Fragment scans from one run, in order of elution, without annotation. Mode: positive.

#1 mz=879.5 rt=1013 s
64.5 [12%]
107.5 [11%]
122.6 [9%]
160.5 [8%]
160.6 [9%]
165.1 [8%]
166.9 [9%]
184.9 [8%]
190.7 [8%]
195.4 [9%]
217.1 [100%]
218.1 [15%]
242.9 [8%]
310.9 [8%]
371.2 [8%]
391.2 [8%]
405.0 [9%]
790.0 [8%]

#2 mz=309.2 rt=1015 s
70.3 [4%]
110.0 [4%]
141.4 [3%]
149.0 [5%]
151.0 [5%]
165.1 [3%]
166.1 [4%]
204.7 [4%]
210.3 [3%]
223.1 [3%]
226.2 [3%]
236.3 [3%]
247.4 [3%]
253.7 [3%]
276.4 [4%]
307.2 [13%]
309.1 [5%]
309.2 [100%]

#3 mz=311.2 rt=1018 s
80.8 [5%]
81.4 [7%]
114.4 [6%]
127.0 [6%]
149.0 [6%]
164.2 [5%]
165.1 [15%]
183.0 [5%]
237.5 [7%]
251.2 [7%]
268.1 [8%]
268.6 [5%]
288.9 [6%]
309.1 [9%]
309.2 [35%]
309.4 [5%]
311.2 [6%]
311.3 [100%]

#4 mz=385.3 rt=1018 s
82.2 [6%]
99.0 [5%]
104.1 [6%]
111.3 [5%]
116.1 [5%]
120.4 [5%]
131.8 [5%]
165.1 [5%]
179.7 [4%]
222.6 [5%]
276.7 [5%]
290.7 [6%]
337.3 [6%]
346.4 [5%]
377.1 [5%]
385.2 [5%]
385.3 [100%]
385.4 [7%]

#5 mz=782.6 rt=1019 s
91.7 [10%]
117.9 [11%]
121.1 [10%]
148.8 [12%]
152.0 [11%]
165.1 [10%]
184.1 [100%]
185.1 [21%]
186.1 [10%]
186.6 [9%]
289.1 [10%]
306.9 [11%]
311.3 [9%]
552.3 [10%]
599.5 [11%]
649.8 [9%]
780.6 [11%]
782.6 [20%]

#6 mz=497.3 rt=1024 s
94.0 [7%]
165.1 [38%]
166.1 [21%]
201.1 [6%]
225.9 [6%]
226.1 [6%]
227.0 [15%]
253.4 [6%]
263.2 [6%]
329.3 [6%]
349.1 [7%]
354.0 [6%]
377.3 [6%]
494.5 [6%]
497.1 [7%]
497.3 [100%]
497.4 [9%]
497.5 [6%]

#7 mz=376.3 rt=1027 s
66.9 [5%]
108.5 [5%]
163.0 [6%]
175.6 [5%]
187.1 [6%]
191.2 [6%]
192.7 [6%]
203.3 [6%]
276.7 [5%]
299.0 [7%]
306.4 [5%]
309.2 [8%]
315.2 [5%]
329.2 [5%]
341.8 [5%]
345.1 [5%]
374.3 [9%]
376.3 [100%]

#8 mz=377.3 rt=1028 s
109.0 [5%]
109.2 [4%]
148.9 [5%]
185.9 [5%]
229.0 [5%]
229.3 [5%]
235.1 [4%]
253.2 [4%]
258.1 [4%]
321.6 [5%]
324.8 [6%]
329.7 [5%]
336.0 [6%]
339.2 [4%]
375.3 [5%]
375.3 [4%]
377.3 [100%]
377.3 [13%]

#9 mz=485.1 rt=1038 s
116.8 [7%]
260.5 [7%]
281.0 [7%]
301.3 [7%]
323.4 [9%]
351.0 [9%]
379.5 [11%]
400.3 [7%]
410.3 [7%]
411.3 [7%]
423.3 [8%]
440.4 [9%]
441.3 [7%]
441.6 [9%]
482.3 [8%]
483.3 [10%]
483.4 [8%]
485.1 [100%]

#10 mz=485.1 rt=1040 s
160.6 [1%]
226.1 [1%]
253.2 [1%]
301.3 [1%]
307.6 [2%]
311.3 [1%]
364.1 [1%]
404.9 [1%]
426.9 [1%]
467.3 [1%]
481.5 [1%]
482.3 [2%]
482.8 [2%]
483.3 [2%]
484.8 [1%]
485.0 [2%]
485.1 [100%]
485.4 [2%]

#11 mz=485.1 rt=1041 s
98.7 [3%]
159.0 [3%]
178.0 [2%]
329.2 [3%]
338.3 [2%]
357.5 [2%]
374.9 [2%]
381.6 [3%]
441.3 [3%]
442.3 [3%]
443.4 [2%]
444.3 [2%]
448.3 [3%]
479.8 [3%]
482.8 [4%]
483.3 [4%]
483.3 [4%]
485.1 [100%]

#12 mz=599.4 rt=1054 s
140.1 [6%]
161.0 [5%]
226.2 [5%]
227.0 [4%]
246.2 [4%]
267.2 [5%]
301.7 [5%]
306.0 [4%]
311.3 [4%]
421.3 [4%]
421.9 [4%]
430.9 [4%]
464.8 [5%]
584.5 [4%]
592.4 [5%]
595.7 [4%]
597.7 [4%]
599.4 [100%]

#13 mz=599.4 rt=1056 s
136.1 [3%]
163.1 [3%]
182.9 [3%]
206.7 [3%]
287.3 [4%]
292.0 [4%]
297.1 [3%]
307.2 [3%]
311.3 [4%]
364.9 [4%]
385.2 [4%]
405.4 [3%]
474.6 [3%]
476.2 [3%]
483.8 [3%]
597.0 [4%]
599.4 [100%]
599.6 [3%]

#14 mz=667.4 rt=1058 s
131.1 [9%]
149.1 [11%]
282.9 [11%]
299.1 [10%]
333.2 [9%]
359.2 [8%]
397.3 [10%]
430.9 [8%]
495.3 [12%]
496.3 [11%]
568.4 [8%]
599.4 [100%]
600.5 [40%]
601.5 [25%]
608.4 [9%]
621.4 [11%]
664.5 [9%]
665.5 [11%]

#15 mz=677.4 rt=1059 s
203.0 [9%]
233.0 [9%]
316.1 [10%]
337.3 [12%]
443.1 [9%]
473.3 [9%]
513.8 [9%]
515.4 [9%]
537.5 [9%]
585.4 [9%]
633.4 [10%]
635.4 [10%]
636.4 [10%]
642.4 [10%]
671.4 [9%]
675.3 [11%]
675.6 [12%]
677.4 [100%]

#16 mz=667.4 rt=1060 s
227.0 [12%]
250.2 [8%]
298.2 [8%]
327.1 [9%]
337.1 [7%]
439.2 [7%]
599.5 [100%]
600.4 [7%]
600.5 [38%]
601.5 [10%]
602.5 [7%]
607.4 [12%]
608.4 [11%]
621.4 [16%]
622.4 [13%]
664.5 [26%]
665.6 [9%]
667.4 [9%]

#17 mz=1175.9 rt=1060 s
165.0 [8%]
173.1 [8%]
275.7 [7%]
300.9 [8%]
380.1 [8%]
436.4 [9%]
458.8 [7%]
500.5 [7%]
597.2 [7%]
599.4 [100%]
600.5 [24%]
601.3 [7%]
601.4 [11%]
601.5 [14%]
602.8 [7%]
686.4 [10%]
720.4 [8%]
741.9 [8%]

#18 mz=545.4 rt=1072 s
108.1 [8%]
109.1 [8%]
124.9 [7%]
183.1 [7%]
265.2 [8%]
300.7 [7%]
310.3 [8%]
343.0 [7%]
412.6 [7%]
431.9 [7%]
488.3 [7%]
525.3 [7%]
534.8 [8%]
542.5 [8%]
545.0 [9%]
545.1 [7%]
545.2 [7%]
545.4 [100%]

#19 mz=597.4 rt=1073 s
67.9 [4%]
173.1 [3%]
227.0 [6%]
237.2 [3%]
276.5 [3%]
287.1 [4%]
310.3 [3%]
359.4 [3%]
362.9 [6%]
435.4 [3%]
483.3 [3%]
491.0 [4%]
515.3 [3%]
572.3 [3%]
594.4 [3%]
595.4 [3%]
597.2 [3%]
597.4 [100%]

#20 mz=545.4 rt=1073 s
174.0 [6%]
204.7 [6%]
226.9 [8%]
236.0 [6%]
293.2 [7%]
311.3 [7%]
393.1 [7%]
442.7 [8%]
499.4 [12%]
507.4 [9%]
509.2 [6%]
511.8 [7%]
514.0 [7%]
543.1 [6%]
543.4 [7%]
545.1 [6%]
545.4 [100%]
545.5 [6%]

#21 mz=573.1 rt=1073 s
73.5 [8%]
101.1 [8%]
135.1 [10%]
226.4 [8%]
233.0 [8%]
235.2 [9%]
297.1 [8%]
321.2 [8%]
335.2 [8%]
359.4 [14%]
377.4 [44%]
395.4 [100%]
396.4 [28%]
413.4 [9%]
415.4 [9%]
422.8 [9%]
573.1 [21%]
573.4 [12%]

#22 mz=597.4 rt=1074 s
50.6 [1%]
116.5 [1%]
266.0 [2%]
306.9 [1%]
370.5 [1%]
383.4 [1%]
416.7 [1%]
435.4 [3%]
467.4 [2%]
533.3 [1%]
554.0 [1%]
559.7 [1%]
569.7 [1%]
574.9 [2%]
578.0 [1%]
595.2 [1%]
597.3 [1%]
597.4 [100%]

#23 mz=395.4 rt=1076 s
135.1 [6%]
161.1 [6%]
185.1 [6%]
225.9 [5%]
314.6 [6%]
326.3 [8%]
330.3 [7%]
349.3 [7%]
352.2 [7%]
355.1 [5%]
359.4 [6%]
377.3 [6%]
380.9 [8%]
389.9 [6%]
393.2 [100%]
393.3 [15%]
395.2 [7%]
395.3 [6%]

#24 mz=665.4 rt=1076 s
59.3 [8%]
60.2 [9%]
311.3 [8%]
346.2 [9%]
407.7 [9%]
435.4 [11%]
439.2 [23%]
495.3 [33%]
496.3 [10%]
551.3 [10%]
552.3 [9%]
553.7 [11%]
597.4 [100%]
598.4 [33%]
599.4 [12%]
607.4 [12%]
619.4 [10%]
663.5 [25%]

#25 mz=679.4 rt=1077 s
56.8 [5%]
105.1 [5%]
159.0 [9%]
162.9 [6%]
173.1 [7%]
243.9 [5%]
337.2 [6%]
404.9 [5%]
413.1 [6%]
457.3 [6%]
494.8 [6%]
526.4 [5%]
615.5 [5%]
616.8 [5%]
631.3 [5%]
676.6 [9%]
677.4 [16%]
679.4 [100%]

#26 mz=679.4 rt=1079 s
97.1 [4%]
125.0 [4%]
159.0 [4%]
177.0 [4%]
323.2 [4%]
379.2 [4%]
401.2 [3%]
458.4 [4%]
472.8 [4%]
473.1 [3%]
495.9 [4%]
502.1 [3%]
586.8 [4%]
588.3 [3%]
635.3 [3%]
677.4 [8%]
677.7 [5%]
679.4 [100%]

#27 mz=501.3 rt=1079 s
79.5 [7%]
95.0 [6%]
110.1 [6%]
130.0 [6%]
135.1 [7%]
187.1 [6%]
227.0 [13%]
236.1 [6%]
276.3 [7%]
362.9 [9%]
368.3 [7%]
435.2 [6%]
455.3 [7%]
487.0 [6%]
499.2 [8%]
499.8 [8%]
501.0 [7%]
501.3 [100%]

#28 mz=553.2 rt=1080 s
121.0 [32%]
162.9 [25%]
225.0 [53%]
264.9 [30%]
286.0 [29%]
299.1 [25%]
299.2 [50%]
363.2 [40%]
371.1 [39%]
396.4 [28%]
450.4 [28%]
473.5 [32%]
510.1 [25%]
528.5 [32%]
550.6 [70%]
551.6 [30%]
553.3 [100%]
553.4 [44%]

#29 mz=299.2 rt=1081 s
95.8 [6%]
135.2 [7%]
144.8 [9%]
147.9 [6%]
159.6 [7%]
210.4 [6%]
215.1 [7%]
222.1 [7%]
235.2 [8%]
237.1 [7%]
239.2 [10%]
252.9 [6%]
260.5 [6%]
283.2 [10%]
290.4 [6%]
299.2 [11%]
299.2 [100%]
299.3 [6%]

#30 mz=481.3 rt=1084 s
141.1 [13%]
147.2 [13%]
160.0 [12%]
177.1 [13%]
217.1 [12%]
322.3 [19%]
355.2 [35%]
356.2 [18%]
412.7 [11%]
421.4 [19%]
451.4 [12%]
461.4 [44%]
463.4 [12%]
464.4 [10%]
479.0 [11%]
479.4 [74%]
481.3 [100%]
481.4 [44%]

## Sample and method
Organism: Peltigera hymenina (lichen)
MS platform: maXis
Study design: Surface scrapes from 110 spots of a single Peltigera lichen piece were extracted and analysed by LC-MS/MS to map small molecules and assign them to the microbial producers. The runs are spatial samples of one specimen, with no treatment groups.
Extract: 50:50 acetonitrile/water
Method: UHPLC C18, Maxis Q-TOF, positive ESI
Material: lichen surface scrape
Dataset: Peltigera sp Lichen Average Surface Scrape
Accession: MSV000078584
